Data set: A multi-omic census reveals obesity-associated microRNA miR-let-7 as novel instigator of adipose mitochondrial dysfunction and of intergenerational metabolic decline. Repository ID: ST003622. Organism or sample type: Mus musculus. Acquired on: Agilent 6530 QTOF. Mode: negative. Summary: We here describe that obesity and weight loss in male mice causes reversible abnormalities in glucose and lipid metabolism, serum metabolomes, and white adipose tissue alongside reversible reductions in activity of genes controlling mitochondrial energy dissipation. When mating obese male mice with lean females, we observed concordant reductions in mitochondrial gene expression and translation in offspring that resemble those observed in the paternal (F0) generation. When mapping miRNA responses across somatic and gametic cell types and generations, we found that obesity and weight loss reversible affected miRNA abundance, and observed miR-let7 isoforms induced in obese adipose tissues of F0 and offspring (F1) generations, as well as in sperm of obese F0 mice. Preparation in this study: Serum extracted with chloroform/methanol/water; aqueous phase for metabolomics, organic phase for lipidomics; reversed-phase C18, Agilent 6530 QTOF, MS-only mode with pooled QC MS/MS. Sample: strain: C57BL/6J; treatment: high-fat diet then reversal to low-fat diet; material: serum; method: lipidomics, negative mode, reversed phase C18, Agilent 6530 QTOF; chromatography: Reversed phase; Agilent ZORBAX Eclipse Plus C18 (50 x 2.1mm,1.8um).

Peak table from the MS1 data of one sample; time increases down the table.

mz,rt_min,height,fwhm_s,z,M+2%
721.461,3.22,1.3e3,8,-,-
901.471,3.22,1.2e3,4,-,-
819.464,3.22,1.2e3,4,-,-
752.491,3.22,1.1e3,6,-,-
288.018,3.22,1.1e3,6,-,-
670.487,3.22,2.4e3,4,-,-
345.262,3.22,1.3e3,9,-,-
809.497,3.22,1.1e3,5,1,-
377.091,3.22,1.1e3,3,-,-
461.361,3.23,3.1e3,7,1,-
609.481,3.23,3.1e3,4,1,-
505.271,3.23,2.5e3,8,1,-
691.479,3.23,2.0e3,2,-,-
765.472,3.23,2.0e3,4,-,-
625.237,3.23,1.4e3,6,-,-
341.262,3.23,1.3e3,7,-,-
775.496,3.23,1.2e3,9,-,-
691.264,3.24,3.1e3,10,1,-
773.481,3.24,1.2e3,4,-,-
1071.486,3.24,1.2e3,8,-,-
996.507,3.24,1.1e3,7,-,-
319.229,3.24,1.1e3,11,-,-
597.385,3.25,2.1e3,6,-,-
449.361,3.26,1.5e3,9,-,-
327.237,3.26,1.2e3,3,-,-
767.250,3.27,1.8e3,10,1,-
773.266,3.27,1.6e3,10,-,-
715.470,3.27,1.5e3,5,-,-
1647.988,3.27,1.4e3,10,-,-
647.416,3.27,2.1e3,7,-,-
573.447,3.27,1.8e3,2,-,-
283.035,3.27,1.7e3,8,-,-
520.911,3.27,1.7e3,4,-,-
849.252,3.27,1.3e3,6,-,-
983.012,3.27,1.3e3,73,-,-
574.446,3.27,1.2e3,5,-,-
791.490,3.27,1.2e3,10,1,-
792.859,3.27,1.2e3,14,-,-
516.387,3.27,1.1e3,4,-,-
463.372,3.28,1.2e3,2,-,-
101.002,3.29,2.3e3,36,-,-
634.471,3.30,3.2e3,8,1,-
276.993,3.30,3.0e3,71,-,-
225.007,3.30,1.6e3,15,-,-
632.455,3.31,1.7e3,8,-,-
113.073,3.31,2.4e3,10,-,-
477.357,3.31,1.6e3,4,-,-
437.271,3.31,1.4e3,4,-,-
158.938,3.31,1.1e3,3,-,-
536.386,3.32,2.0e3,7,-,-
311.169,3.32,1.4e3,39,-,-
709.024,3.32,1.3e3,4,-,-
544.385,3.33,2.5e3,4,1,-
217.121,3.34,1.8e3,19,-,-
397.228,3.34,1.5e3,15,-,-
621.000,3.34,1.4e3,20,-,-
956.975,3.34,1.2e3,47,-,-
607.426,3.36,2.7e3,3,1,-
672.450,3.36,2.6e3,8,1,-
731.474,3.36,1.9e3,5,1,40
351.250,3.36,2.9e3,10,-,-
495.269,3.36,2.1e3,4,-,-
433.253,3.36,1.4e3,4,-,-
790.562,3.36,1.3e3,5,-,-
439.249,3.36,1.1e3,4,-,-
593.452,3.36,1.1e3,14,-,-
421.160,3.37,2.8e3,11,-,-
280.236,3.37,1.4e3,14,-,-
329.246,3.37,1.2e3,6,-,-
642.437,3.38,2.5e3,6,1,27
671.451,3.38,2.0e3,6,-,-
421.156,3.39,2.6e3,9,-,-
333.275,3.39,2.0e3,3,-,-
239.095,3.40,2.5e3,11,-,-
747.467,3.40,1.8e3,8,-,-
151.000,3.41,1.5e3,32,-,-
423.145,3.41,1.4e3,4,-,-
611.391,3.41,1.2e3,3,-,-
475.213,3.41,1.1e3,16,-,-
388.028,3.41,1.2e3,3,-,-
195.086,3.41,1.2e3,6,-,-
121.032,3.42,1.6e3,27,-,-
158.938,3.42,1.5e3,6,-,-
638.438,3.43,2.6e3,7,-,-
223.140,3.43,1.5e3,9,-,-
553.363,3.43,1.2e3,5,-,-
614.445,3.44,2.0e3,13,1,-
374.991,3.44,1.5e3,5,-,-
423.150,3.44,1.4e3,26,-,-
703.003,3.44,1.3e3,30,-,-
283.032,3.45,1.2e3,8,-,-
401.133,3.46,1.3e3,15,-,-
335.035,3.46,1.2e3,25,-,-
390.278,3.46,1.4e3,7,-,-
219.006,3.47,1.3e3,16,-,-
306.026,3.48,1.9e3,18,-,-
101.004,3.49,1.7e3,4,-,-
407.315,3.50,1.9e3,5,-,-
685.392,3.50,1.8e3,4,-,-
703.443,3.50,1.4e3,8,-,-
422.143,3.51,1.5e3,13,-,-
397.225,3.51,1.2e3,7,-,-
687.459,3.51,2.1e3,10,-,-
664.455,3.51,1.3e3,7,1,-
684.888,3.52,1.9e3,5,1,-
225.007,3.52,1.5e3,5,-,-
659.433,3.55,2.0e3,10,1,-
710.428,3.55,1.7e3,7,1,-
598.450,3.55,1.5e3,7,-,-
709.019,3.55,1.4e3,25,-,-
738.458,3.56,1.9e3,8,-,-
377.268,3.56,1.3e3,3,-,-
902.466,3.56,1.2e3,4,-,-
627.424,3.56,2.3e3,7,-,-
639.408,3.56,1.7e3,3,-,-
820.461,3.56,1.3e3,6,-,-
588.452,3.58,2.3e3,9,-,-
374.993,3.58,1.6e3,12,-,-
648.482,3.59,1.2e3,6,1,-
335.221,3.60,1.2e3,7,-,-
628.457,3.61,2.2e3,8,-,-
225.012,3.61,1.3e3,7,-,-
619.675,3.62,1.7e3,5,-,-
687.465,3.62,1.2e3,9,1,-
357.280,3.65,3.4e3,6,1,-
462.372,3.65,1.4e3,4,-,-
423.311,3.65,2.1e3,6,1,-
209.007,3.65,1.2e3,7,-,-
158.938,3.66,1.5e3,9,-,-
160.976,3.66,1.2e3,20,-,-
374.994,3.67,1.5e3,19,-,-
234.976,3.67,1.4e3,44,-,-
306.027,3.68,2.6e3,58,-,-
300.009,3.68,1.2e3,33,-,-
417.314,3.68,1.1e3,7,-,-
677.435,3.70,2.0e3,8,1,-
792.542,3.70,1.5e3,5,1,46
121.030,3.70,1.3e3,6,-,-
383.319,3.70,1.1e3,6,-,-
753.523,3.70,2.3e3,4,1,26
769.263,3.70,1.7e3,5,-,-
209.005,3.70,1.4e3,57,-,-
515.261,3.70,1.1e3,5,-,-
446.205,3.71,2.9e3,28,-,-
605.260,3.71,2.6e3,5,1,-
381.240,3.71,2.6e3,4,1,-
693.280,3.71,2.2e3,5,1,-
590.518,3.71,2.1e3,2,-,-
351.249,3.71,1.9e3,7,-,-
501.242,3.71,1.8e3,5,-,-
283.036,3.71,1.4e3,8,-,-
433.251,3.71,1.3e3,6,-,-
388.030,3.71,1.3e3,24,-,-
1204.268,3.71,1.2e3,4,-,-
851.267,3.71,1.1e3,6,1,-
368.245,3.72,2.5e3,5,-,-
687.261,3.72,2.5e3,6,1,-
395.278,3.72,1.9e3,5,-,-
669.460,3.72,1.7e3,7,-,-
835.531,3.72,1.5e3,5,1,-
775.282,3.72,1.4e3,6,1,-
425.288,3.72,1.3e3,2,-,-
341.218,3.72,1.3e3,4,-,-
463.243,3.72,1.3e3,6,-,-
375.179,3.72,1.2e3,15,-,-
351.252,3.73,1.9e3,4,-,-
305.218,3.73,1.9e3,13,-,-
395.276,3.73,1.4e3,5,-,-
659.419,3.73,1.2e3,6,-,-
533.309,3.75,1.8e3,5,-,-
358.996,3.75,1.3e3,19,-,-
203.029,3.75,1.1e3,11,-,-
101.003,3.75,2.0e3,13,-,-
583.400,3.75,1.5e3,7,1,-
253.032,3.75,1.2e3,14,-,-
635.450,3.76,1.6e3,7,1,-
602.465,3.77,1.9e3,14,-,-
335.034,3.77,1.2e3,11,-,-
1004.539,3.77,1.2e3,11,-,-
855.504,3.78,2.6e3,11,-,-
856.519,3.78,1.5e3,11,-,-
325.182,3.78,1.2e3,12,-,-
291.008,3.79,2.3e3,16,-,-
300.012,3.79,1.2e3,3,-,-
645.507,3.80,2.6e3,6,1,-
227.130,3.80,1.7e3,5,-,-
401.133,3.80,1.3e3,7,-,-
778.514,3.80,2.6e3,5,1,-
792.579,3.80,1.8e3,4,-,-
422.138,3.81,1.6e3,14,-,-
217.122,3.82,1.9e3,15,-,-
285.180,3.83,1.1e3,3,-,-
673.449,3.84,1.4e3,10,1,-
389.293,3.85,2.5e3,40,-,-
752.473,3.85,1.4e3,7,1,-
590.664,3.85,1.3e3,3,-,-
253.035,3.85,1.3e3,2,-,-
555.290,3.86,1.7e3,5,-,-
225.011,3.87,1.4e3,9,-,-
807.503,3.88,2.4e3,6,1,26
422.144,3.88,1.7e3,3,-,-
217.161,3.88,1.1e3,6,-,-
130.945,3.89,1.7e3,74,-,-
138.021,3.89,1.5e3,80,-,-
358.998,3.89,1.3e3,12,-,-
203.027,3.89,1.2e3,5,-,-
644.490,3.89,1.2e3,27,-,-
241.215,3.90,1.7e3,4,-,-
606.362,3.90,1.5e3,4,-,-
714.502,3.91,2.9e3,6,1,22
374.996,3.91,1.6e3,9,-,-
865.504,3.91,1.5e3,9,1,41
685.390,3.91,1.5e3,5,-,-
657.365,3.91,1.2e3,5,-,-
841.503,3.91,1.2e3,2,1,-
817.504,3.93,1.3e3,7,1,-
762.507,3.94,2.6e3,6,1,-
633.034,3.94,1.9e3,24,-,-
158.938,3.94,1.3e3,49,-,-
283.036,3.94,1.4e3,26,-,-
441.249,3.94,1.1e3,3,-,-
738.507,3.95,3.1e3,9,1,-
359.296,3.95,2.2e3,5,1,-
101.006,3.95,1.6e3,6,-,-
383.317,3.95,1.5e3,3,-,-
621.001,3.95,1.4e3,60,-,-
456.999,3.95,1.3e3,9,-,-
910.565,3.95,1.1e3,4,1,61
309.174,3.96,2.5e3,3,-,-
956.590,3.96,1.1e3,5,-,-
151.000,3.97,1.7e3,59,-,-
551.032,3.98,2.6e3,49,-,-
321.003,3.98,1.2e3,7,-,-
389.289,3.99,2.0e3,4,-,-
651.449,3.99,1.7e3,5,1,-
901.544,4.00,3.2e3,6,1,27
709.020,4.00,1.6e3,50,-,-
1398.812,4.00,1.3e3,6,1,-
901.550,4.01,2.7e3,6,1,31
830.499,4.01,1.9e3,5,1,-
854.500,4.01,1.3e3,4,-,-
815.549,4.02,1.7e3,7,1,-
219.006,4.03,1.3e3,8,-,-
763.553,4.04,1.7e3,5,-,-
655.421,4.04,1.4e3,4,-,-
626.480,4.04,2.8e3,7,1,-
740.519,4.04,2.0e3,8,1,-
101.934,4.04,1.6e3,68,-,-
655.428,4.04,1.4e3,6,-,-
172.031,4.04,1.1e3,21,-,-
740.524,4.05,1.8e3,6,1,-
358.996,4.05,1.2e3,26,-,-
239.096,4.06,2.8e3,35,-,-
456.995,4.06,1.4e3,69,-,-
241.215,4.06,1.2e3,6,-,-
146.973,4.06,1.2e3,31,-,-
233.033,4.06,1.2e3,16,-,-
666.470,4.07,3.5e3,6,1,21
499.172,4.07,3.0e3,74,-,-
997.526,4.07,1.6e3,4,1,-
221.002,4.07,1.2e3,2,-,-
520.913,4.07,1.1e3,3,-,-
1081.699,4.08,2.2e3,6,1,26
113.072,4.09,2.9e3,54,-,-
836.529,4.09,2.0e3,5,-,-
160.975,4.09,1.3e3,29,-,-
1082.693,4.09,1.1e3,5,1,-
422.143,4.09,1.8e3,4,-,-
297.083,4.09,1.1e3,33,-,-
788.523,4.10,3.1e3,7,1,19
335.295,4.10,2.4e3,6,1,-
746.508,4.10,1.6e3,5,1,-
269.090,4.10,1.4e3,13,-,-
397.331,4.11,2.2e3,28,-,-
423.146,4.11,1.8e3,34,-,-
337.228,4.11,1.8e3,4,-,-
646.505,4.11,1.8e3,7,1,-
311.170,4.11,1.7e3,15,-,-
1120.496,4.11,1.4e3,6,1,-
378.099,4.11,1.2e3,29,-,-
403.121,4.11,1.2e3,35,-,-
101.019,4.11,1.2e3,7,-,-
203.030,4.11,1.2e3,8,-,-
918.612,4.12,3.3e3,6,1,-
353.203,4.12,2.9e3,60,-,-
423.328,4.12,2.8e3,6,1,-
305.216,4.12,2.6e3,26,-,-
521.388,4.12,1.9e3,9,-,-
1185.531,4.12,1.8e3,6,1,-
401.133,4.12,1.7e3,15,-,-
1079.682,4.12,1.4e3,6,1,-
1037.492,4.13,2.6e3,5,1,-
1225.742,4.13,2.0e3,5,1,37
963.524,4.13,1.9e3,6,1,-
894.581,4.13,1.7e3,6,1,49
1201.497,4.13,1.4e3,6,1,-
381.230,4.13,1.2e3,11,-,-
666.991,4.13,1.2e3,15,-,-
955.491,4.13,1.1e3,4,-,-
1103.528,4.13,3.4e3,6,1,29
239.097,4.13,3.0e3,12,-,-
1119.493,4.13,2.4e3,6,-,-
1015.508,4.13,2.3e3,5,1,-
325.184,4.13,1.4e3,22,-,-
983.010,4.13,1.2e3,57,-,-
719.543,4.14,1.1e3,5,-,-
113.989,4.15,1.9e3,79,-,-
520.913,4.15,1.2e3,6,-,-
277.184,4.16,2.4e3,9,-,-
684.484,4.16,2.1e3,6,-,-
375.180,4.16,1.4e3,25,-,-
718.545,4.17,2.5e3,5,-,-
225.006,4.17,1.9e3,26,-,-
819.524,4.18,2.3e3,8,1,29
795.519,4.18,1.7e3,10,1,-
155.001,4.18,1.6e3,4,-,-
1005.579,4.18,1.3e3,7,1,-
202.032,4.18,1.2e3,10,-,-
453.355,4.18,1.2e3,4,-,-
685.519,4.18,1.9e3,4,-,-
179.057,4.18,1.9e3,48,-,-
762.563,4.18,1.1e3,6,-,-
1001.611,4.20,3.0e3,6,1,-
716.522,4.20,1.6e3,5,1,-
950.610,4.20,1.2e3,6,1,-
462.368,4.21,2.8e3,6,-,-
138.019,4.21,1.3e3,5,-,-
559.438,4.21,1.2e3,7,-,-
415.305,4.22,1.5e3,52,-,-
482.152,4.22,1.2e3,30,-,-
422.138,4.23,2.1e3,34,-,-
217.121,4.23,1.7e3,7,-,-
423.140,4.23,1.6e3,3,-,-
225.003,4.23,1.8e3,4,-,-
283.035,4.23,1.3e3,6,-,-
772.522,4.23,1.3e3,14,1,-
421.157,4.24,3.2e3,66,-,-
1129.542,4.25,1.8e3,7,1,-
139.007,4.25,1.1e3,23,-,-
1047.545,4.26,3.1e3,6,1,-
401.135,4.26,1.7e3,14,-,-
300.010,4.26,1.2e3,8,-,-
908.538,4.27,2.5e3,6,-,-
441.256,4.27,1.5e3,26,-,-
431.176,4.27,1.4e3,8,-,-
1063.513,4.27,1.3e3,7,1,42
1450.842,4.27,1.1e3,8,1,-
341.111,4.28,3.1e3,44,-,-
911.571,4.28,2.4e3,6,1,-
253.033,4.28,1.7e3,25,-,-
1145.515,4.28,1.4e3,5,-,-
160.060,4.28,1.2e3,19,-,-
1105.529,4.28,1.1e3,5,-,-
942.541,4.28,1.7e3,12,-,-
613.483,4.28,1.4e3,6,-,-
285.182,4.28,1.2e3,34,-,-
779.587,4.29,1.6e3,6,1,-
829.567,4.30,2.1e3,8,1,32
337.230,4.30,2.1e3,17,-,-
712.535,4.30,2.0e3,5,1,-
283.033,4.30,1.2e3,3,-,-
495.366,4.31,1.7e3,4,-,-
762.541,4.31,1.2e3,5,-,-
221.010,4.31,1.2e3,7,-,-
239.097,4.32,2.9e3,3,-,-
777.573,4.32,2.8e3,6,1,-
423.147,4.32,1.5e3,14,-,-
195.085,4.32,1.4e3,5,-,-
762.533,4.32,1.3e3,7,-,-
499.374,4.32,1.2e3,5,-,-
628.497,4.33,3.3e3,8,1,-
225.009,4.33,2.0e3,9,-,-
769.505,4.33,1.9e3,7,-,-
670.524,4.33,1.3e3,5,1,-
847.537,4.34,2.1e3,8,1,37
225.005,4.34,2.1e3,7,-,-
878.616,4.34,1.2e3,5,-,-
113.072,4.36,2.6e3,19,-,-
101.004,4.37,2.3e3,13,-,-
703.005,4.37,1.2e3,49,-,-
285.180,4.37,1.2e3,6,-,-
627.018,4.38,2.4e3,24,-,-
917.542,4.38,1.5e3,7,-,-
768.532,4.38,1.2e3,3,-,-
867.542,4.38,1.2e3,6,-,-
340.125,4.39,2.0e3,44,-,-
742.538,4.40,1.9e3,9,1,-
953.540,4.40,1.4e3,5,-,-
736.513,4.40,1.3e3,5,1,66
224.026,4.41,2.6e3,25,-,-
721.501,4.41,1.4e3,5,1,-
771.527,4.42,2.6e3,9,-,-
785.579,4.42,1.8e3,7,-,-
239.098,4.42,2.7e3,5,-,-
253.031,4.42,1.4e3,9,-,-
393.298,4.43,2.0e3,6,-,-
941.534,4.43,1.7e3,4,-,-
766.538,4.44,2.8e3,11,1,-
816.545,4.44,2.3e3,4,1,-
795.552,4.45,3.2e3,5,1,26
